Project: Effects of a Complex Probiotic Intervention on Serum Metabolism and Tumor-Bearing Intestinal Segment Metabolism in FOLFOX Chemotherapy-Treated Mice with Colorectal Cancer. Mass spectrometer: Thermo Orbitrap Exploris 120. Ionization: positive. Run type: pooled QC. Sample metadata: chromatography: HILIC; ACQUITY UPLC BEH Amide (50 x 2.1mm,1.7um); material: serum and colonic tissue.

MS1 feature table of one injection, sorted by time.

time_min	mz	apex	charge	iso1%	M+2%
0.91	357.214	2.5e5	-	-	-
0.91	375.213	2.5e5	-	-	-
0.91	258.279	2.4e5	-	-	-
0.92	288.155	2.2e6	1	13	-
0.92	423.214	1.5e6	1	26	-
0.92	507.269	8.0e5	1	25	-
0.92	523.243	6.3e5	1	35	-
0.92	449.266	4.0e5	-	-	-
0.92	177.066	4.0e5	-	-	-
0.92	313.273	3.7e5	-	-	-
0.92	172.206	3.5e5	-	-	-
0.92	126.102	3.0e5	-	-	-
0.92	445.288	2.7e5	-	-	-
0.93	407.240	2.6e6	1	24	-
0.93	678.471	1.6e6	1	39	-
0.93	181.028	1.0e6	-	-	-
0.93	120.055	5.8e5	-	-	-
0.93	326.111	3.2e5	-	-	-
0.93	310.137	3.1e5	-	-	-
0.93	446.399	2.6e5	-	-	-
0.93	432.420	2.5e5	-	-	-
0.94	562.350	5.3e5	-	-	-
0.94	355.248	4.5e5	-	-	-
0.94	271.140	3.1e5	-	-	-
0.95	170.092	1.5e6	1	7	-
0.95	248.124	6.6e5	-	-	-
0.95	187.225	3.6e5	-	-	-
0.95	270.106	2.8e5	-	-	-
0.95	173.107	2.5e5	-	-	-
0.96	283.103	7.9e5	-	-	-
0.96	321.059	4.2e5	-	-	-
0.96	286.080	2.5e5	-	-	-
0.98	151.061	1.4e6	1	8	-
0.98	119.081	7.3e5	-	-	-
0.98	188.201	6.8e5	-	-	-
0.98	199.001	5.2e5	-	-	-
0.98	492.345	4.1e5	1	30	-
0.98	305.085	3.0e5	-	-	-
0.99	244.129	2.0e6	1	10	7
0.99	140.002	9.8e5	-	-	-
0.99	74.060	6.9e5	-	-	-
0.99	87.055	4.7e5	-	-	-
0.99	199.999	4.0e5	-	-	-
0.99	334.155	3.9e5	-	-	-
0.99	88.050	3.2e5	-	-	-
0.99	202.216	2.7e5	-	-	-
1.00	150.112	1.9e6	1	7	-
1.00	272.160	1.9e6	1	15	-
1.01	676.455	1.0e6	1	39	-
1.01	70.029	9.6e5	-	-	-
1.01	158.165	4.7e5	-	-	-
1.01	124.024	3.1e5	-	-	-
1.02	270.085	9.6e5	-	-	-
1.02	254.111	9.1e5	-	-	-
1.02	674.439	4.9e5	1	39	-
1.02	375.130	3.9e5	-	-	-
1.02	636.460	2.8e5	1	44	-
1.02	222.019	2.6e5	-	-	-
1.03	184.064	1.3e6	-	-	-
1.03	350.211	3.3e5	-	-	-
1.03	113.046	3.0e5	-	-	-
1.03	307.075	2.9e5	-	-	-
1.03	468.406	2.8e5	1	35	-
1.03	672.422	2.6e5	1	36	-
1.03	239.102	2.4e5	-	-	-
1.04	262.140	1.4e6	1	9	-
1.04	331.205	1.2e6	1	20	-
1.04	466.329	5.4e5	1	29	-
1.04	305.153	3.6e5	-	-	-
1.04	245.113	3.2e5	-	-	-
1.04	96.922	3.0e5	-	-	-
1.04	417.304	3.0e5	-	-	-
1.04	139.050	2.5e5	-	-	-
1.05	650.439	2.7e6	1	37	8
1.05	662.439	4.0e5	1	37	-
1.05	664.454	3.7e5	1	42	-
1.06	326.215	2.7e5	-	-	-
1.06	285.098	2.6e5	-	-	-
1.08	733.996	7.7e5	-	-	-
1.08	741.098	6.5e5	-	-	-
1.08	739.101	5.2e5	-	-	-
1.08	79.230	4.8e5	-	-	-
1.08	79.008	4.0e5	-	-	-
1.08	730.002	3.8e5	-	-	-
1.08	718.021	3.7e5	-	-	-
1.08	410.326	3.5e5	-	-	-
1.08	204.097	3.5e5	-	-	-
1.08	720.018	3.0e5	-	-	-
1.08	737.104	2.9e5	-	-	-
1.09	731.999	6.9e5	-	-	-
1.09	735.993	6.7e5	-	-	-
1.09	79.452	5.2e5	-	-	-
1.09	743.095	4.8e5	-	-	-
1.09	267.058	3.4e5	-	-	-
1.09	745.093	2.8e5	-	-	-
1.10	236.113	1.8e6	1	8	-
1.10	86.060	9.0e5	-	-	-
1.10	737.990	3.5e5	-	-	-
1.10	716.024	3.1e5	-	-	-
1.10	357.278	2.5e5	-	-	-
1.11	340.047	2.9e6	-	-	-
1.11	179.040	2.4e6	-	-	-
1.11	177.043	2.4e6	-	-	-
1.11	113.034	2.2e6	-	-	-
1.11	336.053	1.9e6	-	-	-
1.11	245.076	1.9e6	1	10	-
1.11	204.086	1.3e6	1	8	-
1.11	393.050	5.9e5	-	-	-
1.11	289.041	4.9e5	-	-	-
1.11	262.103	4.7e5	-	-	-
1.11	551.061	4.2e5	-	-	-
1.11	286.103	3.6e5	-	-	-
1.11	550.062	3.6e5	-	-	-
1.11	442.059	3.1e5	-	-	-
1.11	315.106	3.0e5	-	-	-
1.11	664.057	3.0e5	-	-	-
1.11	556.054	2.6e5	-	-	-
1.11	603.065	2.5e5	-	-	-
1.12	285.047	2.5e6	-	-	-
1.12	707.075	2.1e6	1	7	-
1.12	287.044	1.7e6	-	-	-
1.12	283.050	1.6e6	-	-	-
1.12	721.055	1.3e6	-	-	-
1.12	342.044	1.2e6	-	-	-
1.12	446.053	9.9e5	1	19	60
1.12	79.230	9.6e5	-	-	-
1.12	499.057	8.8e5	-	-	-
1.12	444.056	8.6e5	1	21	-
1.12	79.008	8.1e5	-	-	-
1.12	79.452	7.7e5	-	-	-
1.12	552.059	7.4e5	-	-	-
1.12	660.063	7.1e5	-	-	-
1.12	497.059	6.8e5	-	-	-
1.12	501.054	6.4e5	-	-	-
1.12	391.053	6.2e5	-	-	-
1.12	658.066	6.0e5	-	-	-
1.12	554.057	5.7e5	-	-	-
1.12	553.058	5.2e5	-	-	-
1.12	186.076	5.2e5	-	-	-
1.12	605.063	5.0e5	1	54	97
1.12	662.060	4.7e5	-	-	-
1.12	79.674	4.1e5	-	-	-
1.12	78.786	4.1e5	-	-	-
1.12	90.091	3.8e5	-	-	-
1.12	656.069	3.7e5	-	-	-
1.12	503.051	3.6e5	-	-	-
1.12	344.041	3.0e5	-	-	-
1.12	389.056	3.0e5	-	-	-
1.12	723.052	2.9e5	-	-	-
1.12	609.057	2.6e5	-	-	-
1.12	495.063	2.6e5	-	-	-
1.12	232.044	2.6e5	-	-	-
1.13	395.047	2.9e5	-	-	-
1.14	222.097	4.1e5	-	-	-
1.18	257.113	4.1e5	-	-	-
1.18	566.381	2.6e5	-	-	-
1.19	210.134	1.1e6	1	13	-
1.19	636.423	6.7e5	-	-	-
1.19	1198.082	5.3e5	-	-	-
1.19	832.582	4.4e5	-	-	-
1.19	526.431	3.5e5	1	29	-
1.19	244.079	3.5e5	-	-	-
1.19	466.389	3.4e5	-	-	-
1.19	361.992	2.9e5	-	-	-
1.19	170.092	2.7e5	-	-	-
1.19	114.059	2.4e5	-	-	-
1.20	529.338	2.5e6	1	36	6
1.20	119.035	1.7e6	1	10	-
1.20	1194.089	1.0e6	1	13	83
1.20	154.073	5.7e5	-	-	-
1.20	551.320	5.3e5	1	25	-
1.20	648.423	4.5e5	1	43	-
1.20	196.984	4.4e5	-	-	-
1.20	200.078	3.9e5	-	-	-
1.20	168.051	3.3e5	-	-	-
1.20	212.957	3.0e5	-	-	-
1.20	510.451	2.9e5	-	-	-
1.20	540.446	2.5e5	-	-	-
1.20	251.101	2.5e5	-	-	-
1.20	1188.096	2.5e5	-	-	-
1.21	160.061	3.6e5	-	-	-
1.21	227.125	3.4e5	-	-	-
1.21	260.053	3.4e5	-	-	-
1.21	596.335	3.1e5	1	44	-
1.21	496.420	2.8e5	-	-	-
1.22	311.040	1.0e6	-	-	-
1.22	115.063	6.7e5	-	-	-
1.22	652.337	5.6e5	1	42	-
1.22	181.009	5.0e5	-	-	-
1.22	110.035	4.9e5	-	-	-
1.22	552.269	4.2e5	1	29	-
1.22	178.072	4.2e5	-	-	-
1.22	804.550	3.5e5	-	-	-
1.22	567.143	2.8e5	-	-	-
1.22	175.999	2.7e5	-	-	-
1.22	637.426	2.6e5	-	-	-
1.22	574.348	2.5e5	-	-	-
1.23	404.142	2.9e6	1	17	-
1.23	572.334	1.4e6	1	31	-
1.23	634.407	3.2e5	1	47	-
